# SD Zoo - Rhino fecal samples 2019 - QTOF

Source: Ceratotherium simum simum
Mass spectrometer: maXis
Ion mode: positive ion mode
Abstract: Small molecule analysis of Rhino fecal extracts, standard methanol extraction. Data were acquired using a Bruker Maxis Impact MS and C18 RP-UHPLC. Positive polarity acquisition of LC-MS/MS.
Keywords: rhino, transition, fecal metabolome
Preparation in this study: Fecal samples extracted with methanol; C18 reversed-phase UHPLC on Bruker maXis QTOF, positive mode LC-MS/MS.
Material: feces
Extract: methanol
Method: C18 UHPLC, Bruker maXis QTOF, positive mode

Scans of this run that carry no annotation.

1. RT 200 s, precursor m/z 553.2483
84.0809	5
123.0428	6
137.0554	5
148.0766	6
195.0675	4
209.1567	4
251.1327	4
267.0739	4
273.1252	7
309.1303	6
311.1444	7
351.1826	6
365.1080	5
495.2375	20
496.2440	5
553.2486	100

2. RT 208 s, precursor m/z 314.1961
107.0477	10
121.0279	16
123.0433	15
145.0624	7
147.0433	9
149.0553	5
173.0588	11
192.0899	7
207.0809	7
211.0755	82
212.0790	18
219.0780	6
220.0815	8
221.0911	7
225.0902	15
231.0799	6
232.0853	5
236.0827	5
237.0921	6
238.0951	16
247.0783	20
248.0784	100
249.0873	23
250.0918	6
252.0783	6
253.0860	77
254.0906	8
254.1748	26
266.0886	15
267.1012	28
277.0860	61
278.0895	11
295.0963	27
296.1769	6
312.1010	5
314.1960	25

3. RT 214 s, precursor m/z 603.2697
227.0588	23
228.0635	2
245.0693	39
246.0743	4
263.0807	51
264.0847	6
267.0750	1
281.0904	3
415.1647	100
416.1672	20
417.1694	3
419.1573	2
433.1759	5

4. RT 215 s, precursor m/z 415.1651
84.0796	1
119.0874	1
121.0618	2
153.0212	2
165.0224	2
171.0323	3
181.0879	1
183.0693	1
189.0427	4
191.0389	3
207.0495	1
209.0485	24
211.0596	1
211.0920	1
224.1044	1
225.0781	1
227.0595	78
228.0642	9
229.0544	1
245.0692	100
246.0732	14
247.0755	4
249.0659	1
259.1686	1
262.9977	2
263.0806	76
264.0825	8
265.0765	2
281.0907	4
282.0979	1
302.1700	1
343.0932	1
349.1429	1
412.2502	2
413.2560	3
415.1629	8

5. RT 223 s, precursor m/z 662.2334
225.0919	1
249.0914	4
253.0865	3
267.1022	21
268.1053	4
277.0862	2
285.1127	2
295.0971	100
296.1007	19
297.1028	3
313.1078	11
314.1111	2

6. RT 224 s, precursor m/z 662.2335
225.0893	2
249.0904	4
253.0870	3
267.1024	20
268.1071	4
269.1072	1
277.0863	2
285.1136	2
295.0972	100
296.0995	20
297.1025	2
313.1082	9
314.1115	3

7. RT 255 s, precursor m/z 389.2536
95.0862	4
109.0622	5
109.1001	6
119.0859	8
121.1017	4
135.0794	5
137.0939	5
145.0997	4
161.1328	4
177.0915	4
189.0906	4
311.1059	3
387.2315	10
389.2516	100

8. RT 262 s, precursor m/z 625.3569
331.9545	2
351.9598	1
393.9744	4
413.9785	2
415.9745	2
455.9907	2
475.9967	4
477.9908	5
478.9891	1
540.0077	12
541.0109	2
558.0191	4
622.0315	100
623.0340	20

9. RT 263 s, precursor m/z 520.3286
101.0585	3
118.0666	3
137.0580	4
163.1198	3
199.1115	3
295.1534	3
349.1793	4
402.2680	5
420.2741	5
477.1240	4
501.3458	3
518.3167	10
520.3272	100

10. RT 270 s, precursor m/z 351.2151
105.0712	5
107.0849	7
120.0805	6
123.1157	6
149.0967	6
157.1011	5
159.1179	7
179.1072	6
259.0793	5
279.1601	7
331.1435	5
349.2021	11
351.2143	100

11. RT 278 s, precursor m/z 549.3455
126.0889	1
129.1027	1
165.0938	1
167.1041	1
190.0830	1
195.0946	1
226.1456	1
237.1063	2
241.1649	1
285.1588	3
297.1364	1
299.1761	41
300.1845	100
301.1879	12
302.1867	2
349.1973	1
365.1988	1
424.2610	11
425.2694	19
426.2734	7
531.3026	1
547.2950	3
547.3461	2
549.3456	35

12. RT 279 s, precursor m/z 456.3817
72.0807	1
84.0813	2
95.0850	3
100.0755	2
112.1134	2
118.0862	1
119.0851	2
121.1019	2
123.0407	1
137.0541	2
142.1225	17
143.1239	1
159.1154	1
159.1498	1
160.0971	2
161.1318	1
171.1487	5
179.1049	2
187.1471	2
199.1828	6
216.2062	5
223.1693	2
280.2287	9
298.2386	100
299.2415	21
300.2481	2
368.3281	1
369.3151	3
370.3086	1
389.2496	3
438.3692	4
439.3554	55
440.3581	15
441.3504	2
454.3339	2
456.3831	60

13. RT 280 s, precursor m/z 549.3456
84.0797	8
123.0409	5
137.0567	9
149.0963	5
193.0823	5
251.1268	5
253.1356	7
255.1754	4
285.1549	5
289.1868	4
292.1636	6
293.2139	4
295.1901	4
299.1766	58
300.1832	100
301.1863	28
303.1267	4
345.2403	5
424.2587	5
425.2690	31
426.2784	15
427.2728	7
449.1317	4
547.3466	19
549.3495	38

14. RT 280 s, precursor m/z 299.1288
79.0543	6
93.0692	5
107.0480	39
117.0705	3
119.0495	6
131.0501	7
131.0876	4
133.0638	11
135.0791	3
144.0582	4
145.0608	4
146.0692	4
147.0795	6
155.0696	4
159.0791	10
183.0788	6
194.0757	3
195.0799	14
199.0762	3
207.0803	4
211.0743	24
212.0828	100
213.0855	5
225.0934	8
253.1243	12
289.0826	4

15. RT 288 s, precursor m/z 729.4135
269.1071	10
270.1074	2
287.1180	16
288.1221	3
305.1276	47
306.1331	7
323.1367	5
324.1444	1
499.2593	100
500.2625	26
501.2689	6
502.2719	1
503.2542	2
517.2701	2
518.2657	1

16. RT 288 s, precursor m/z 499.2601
107.0479	1
121.1008	1
123.0415	3
135.1164	1
149.0974	2
163.0751	1
175.1100	2
213.0804	2
221.0849	2
231.0916	4
237.1122	1
239.0982	1
251.0969	10
257.1051	4
264.0789	1
267.1217	6
269.1068	48
270.1112	8
271.1159	2
277.1391	2
287.1188	63
288.1203	10
305.1279	100
306.1317	11
307.1277	2
309.1227	1
323.1394	7
324.1386	2
325.1633	2
363.1548	2
368.2567	4
386.2695	7
404.2838	6
497.2595	2
497.3091	2
499.2607	14

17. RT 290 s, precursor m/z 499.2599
95.0832	8
119.0881	9
133.0997	11
138.0640	8
147.0830	9
179.1033	13
183.0621	9
193.0856	12
201.1268	11
231.0957	9
237.1089	9
251.1012	14
257.1869	10
267.1167	12
269.1075	33
275.2009	11
280.1940	20
287.1173	57
288.1264	8
305.1288	100
306.1325	22
333.1673	15
349.1670	9
386.2744	34
404.2813	23
463.2327	9
497.2618	20
497.3042	15
497.3982	9

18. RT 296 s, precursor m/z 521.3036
133.0827	5
159.1174	5
195.0369	5
205.1221	5
209.0866	5
231.0689	5
267.1193	5
298.1333	4
315.0878	6
365.1956	5
368.2791	6
447.2936	63
448.3023	9
505.1179	6
518.3188	5
519.3179	100

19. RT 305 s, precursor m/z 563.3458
137.0617	6
223.0968	8
254.1740	9
267.1231	7
347.2302	6
505.3394	13
545.3697	5
561.2564	6
561.3407	11
563.3423	100

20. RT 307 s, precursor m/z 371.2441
107.0826	4
137.0588	5
171.1128	4
209.1299	5
329.1916	11
331.2045	4
369.2943	5
371.2408	100

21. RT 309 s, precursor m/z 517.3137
123.0806	11
138.0965	12
217.1580	12
227.1353	12
237.1107	14
243.0974	11
246.1421	11
247.1096	12
264.1408	13
277.1369	10
386.2735	14
439.2290	12
471.3163	18
500.3408	62
501.3459	15
515.2999	18
515.3448	24
517.3149	100

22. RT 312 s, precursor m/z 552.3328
95.0808	5
121.0630	5
157.0999	5
197.0785	5
251.1264	4
302.2174	5
323.1463	5
534.2542	5
534.3221	56
535.3196	27
536.3325	6
549.2946	4
549.3725	6
550.3392	7
550.3798	6
552.3353	100

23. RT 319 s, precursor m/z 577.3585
123.0407	6
149.1279	4
171.1216	5
280.0877	4
285.1273	4
315.1534	4
321.1698	4
330.1218	4
347.1969	6
505.3393	47
506.3423	12
575.3092	5
575.3668	5
577.3614	100

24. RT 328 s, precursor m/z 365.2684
97.0611	5
363.2182	11
363.2484	7
365.2686	100

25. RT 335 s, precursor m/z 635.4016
95.0490	4
95.0867	4
107.0876	4
211.1352	5
212.0919	4
385.1962	4
474.2027	4
563.3785	23
564.3904	6
632.3762	5
633.4443	4
635.4033	100

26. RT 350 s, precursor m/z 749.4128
157.0867	2
237.1139	2
335.2336	2
421.1924	2
437.1954	5
438.1989	3
746.4469	2
749.4153	100

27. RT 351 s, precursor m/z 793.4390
105.0710	1
123.0445	1
137.0587	1
423.2330	1
437.2020	6
438.2018	2
793.4416	100

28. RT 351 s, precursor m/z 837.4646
121.0671	1
139.0765	1
181.0822	1
437.1993	1
471.2161	1
817.4955	1
837.4666	100

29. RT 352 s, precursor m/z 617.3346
125.9907	1
147.1160	1
149.1328	1
182.9710	1
235.1713	1
247.9340	2
269.9387	1
274.9369	1
275.2002	1
287.9514	2
289.9487	1
290.9310	2
291.1591	1
329.9657	1
331.9560	3
351.9640	3
352.9586	2
353.9562	2
354.9373	2
391.9789	1
393.9743	8
395.9699	1
411.9826	2
413.9800	3
415.9798	3
455.9896	4
457.9863	2
475.9973	7
477.9954	15
496.0041	1
540.0099	34
558.0205	8
602.0273	1
615.3228	1
615.4084	3
617.3329	100

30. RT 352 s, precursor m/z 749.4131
137.0580	2
227.1381	1
267.1231	2
268.1660	1
291.2075	1
293.1295	2
422.1790	1
437.2021	1
746.3848	2
747.5214	2
749.4131	100

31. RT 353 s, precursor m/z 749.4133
423.1998	1
437.1924	2
749.4137	100

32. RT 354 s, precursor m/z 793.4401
147.0811	1
437.1904	1
793.4395	100

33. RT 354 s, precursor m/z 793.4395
223.0952	1
223.1333	1
237.1160	1
437.1915	1
793.4404	100

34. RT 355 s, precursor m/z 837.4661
105.0689	1
147.0427	1
265.1082	1
437.2002	1
459.2237	1
837.4664	100

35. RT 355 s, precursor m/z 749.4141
137.0964	1
437.1936	3
747.3260	1
749.4131	100

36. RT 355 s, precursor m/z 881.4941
105.0679	1
129.0923	1
225.1304	1
878.5618	1
881.4937	100

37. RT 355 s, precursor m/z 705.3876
123.1151	3
181.0838	4
197.0830	3
309.1682	3
317.1546	3
437.2022	3
703.3949	5
705.3876	100

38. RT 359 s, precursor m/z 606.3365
87.0430	3
105.0699	11
123.0413	8
131.0878	4
137.0969	4
139.0070	3
147.0794	4
207.1103	3
279.1024	4
281.1338	4
295.1175	4
587.3408	4
603.3183	9
603.3870	3
606.3339	100

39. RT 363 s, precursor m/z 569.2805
81.0704	3
123.0425	3
181.0865	3
237.1096	4
437.2757	4
481.2265	3
509.2632	16
510.2666	6
512.2665	3
541.2874	6
567.2695	8
567.3509	6
567.3870	6
569.2807	100

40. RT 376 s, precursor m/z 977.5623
183.1489	10
211.1431	9
261.1282	29
358.2143	37
359.2166	15
360.1976	15
374.2155	12
408.2025	18
471.2983	17
472.3032	10
473.2810	10
479.2760	8
505.2802	12
507.2751	7
521.2744	13
554.3361	10
604.3498	7
618.3311	17
619.3395	7
620.3528	16
622.3600	10
703.4289	7
704.4335	10
717.4396	7
718.4447	7
731.4238	26
732.4304	12
767.4135	9
830.5046	34
831.4958	17
864.4872	10
878.4841	15
879.4904	8
913.5660	8
949.5700	14
977.5586	100
